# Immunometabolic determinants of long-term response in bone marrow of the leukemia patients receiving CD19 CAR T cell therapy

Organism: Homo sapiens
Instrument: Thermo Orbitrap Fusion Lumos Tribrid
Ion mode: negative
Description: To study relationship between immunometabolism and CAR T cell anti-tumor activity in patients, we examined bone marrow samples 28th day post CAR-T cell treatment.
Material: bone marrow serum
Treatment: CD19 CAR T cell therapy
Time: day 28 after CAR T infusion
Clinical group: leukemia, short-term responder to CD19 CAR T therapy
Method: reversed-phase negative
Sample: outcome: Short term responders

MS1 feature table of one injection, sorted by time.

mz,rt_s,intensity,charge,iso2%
427.0021,566,8.2e5,-,-
565.0320,566,3.2e5,-,-
438.9833,566,2.8e5,-,-
557.0439,566,2.7e5,-,-
485.0048,566,8.7e5,-,-
553.0502,566,3.6e5,-,-
452.9987,567,8.4e5,-,-
451.0208,567,7.5e5,-,-
312.1722,567,7.2e5,-,-
538.9959,567,4.1e5,-,-
313.2387,567,3.7e5,-,-
536.9991,567,2.7e5,-,-
299.2230,568,5.2e5,-,-
424.9867,568,4.5e5,-,-
497.0611,568,3.9e5,-,-
306.9822,568,2.9e5,-,-
437.2915,568,8.5e5,-,-
575.0149,568,4.0e5,-,-
504.9926,568,3.8e5,-,-
516.9929,568,3.0e5,-,-
188.9978,568,2.4e5,-,-
372.9913,569,8.9e5,-,-
541.0309,569,6.3e5,-,-
513.0362,569,6.2e5,-,-
469.2268,569,5.9e5,-,-
495.0458,569,5.1e5,-,-
480.9926,569,5.1e5,-,-
503.0337,569,4.9e5,-,-
481.0497,569,3.8e5,-,-
327.0249,569,2.7e5,-,-
549.0177,569,6.7e5,-,-
581.0240,569,4.4e5,-,-
465.0550,569,4.2e5,-,-
514.9955,569,4.1e5,-,-
617.0253,569,3.3e5,-,-
575.0345,569,3.2e5,-,-
571.0019,569,3.1e5,-,-
129.9363,569,2.6e5,-,-
309.2074,570,9.8e5,-,-
489.0177,570,7.6e5,-,-
315.2543,570,7.3e5,-,-
473.0243,570,6.9e5,-,-
470.9891,570,4.9e5,-,-
599.0349,570,4.0e5,-,-
487.0407,570,3.6e5,-,-
146.9386,570,2.6e5,-,-
178.2964,571,7.0e5,-,-
364.9854,571,4.1e5,-,-
402.9832,571,2.9e5,-,-
218.9882,571,2.4e5,-,-
529.0113,571,8.1e5,-,-
437.0050,571,7.9e5,-,-
457.0114,571,7.6e5,-,-
471.0270,571,7.2e5,-,-
493.0303,571,6.7e5,-,-
483.0273,571,6.0e5,-,-
450.9831,571,4.0e5,-,-
573.0183,571,3.9e5,-,-
436.9866,571,3.6e5,-,-
494.9893,571,3.2e5,-,-
236.9793,571,2.8e5,-,-
121.0444,572,2.5e5,-,-
562.9953,572,2.2e5,-,-
497.0428,573,3.5e5,-,-
464.9988,574,8.1e5,-,-
479.3382,574,6.4e5,-,-
561.0177,574,5.2e5,-,-
482.9892,574,4.9e5,-,-
313.2388,574,3.6e5,-,-
371.1897,574,9.3e5,-,-
444.9928,575,5.8e5,-,-
422.9900,575,4.0e5,-,-
535.0397,575,3.9e5,-,-
248.0800,575,3.0e5,-,-
462.9830,575,2.5e5,-,-
327.0249,575,2.5e5,-,-
515.0336,575,5.5e5,-,-
533.0245,575,5.3e5,-,-
524.9990,575,4.9e5,-,-
547.0018,575,4.2e5,-,-
583.0018,575,3.3e5,-,-
621.0383,575,2.9e5,-,-
526.3516,576,1.2e6,1,-
469.0113,576,7.9e5,-,-
454.9956,576,6.5e5,-,-
476.9989,576,5.9e5,-,-
531.0466,576,5.0e5,-,-
577.0113,576,3.9e5,-,-
595.0220,576,3.9e5,-,-
525.0559,576,3.9e5,-,-
537.0378,576,3.7e5,-,-
872.5609,576,2.9e5,-,-
129.9363,576,2.7e5,-,-
550.9956,576,2.7e5,-,-
619.0213,576,2.4e5,-,-
605.0439,576,2.3e5,-,-
523.0402,577,4.4e5,-,-
553.0310,577,4.4e5,-,-
392.9798,577,2.4e5,-,-
507.0082,577,7.7e5,-,-
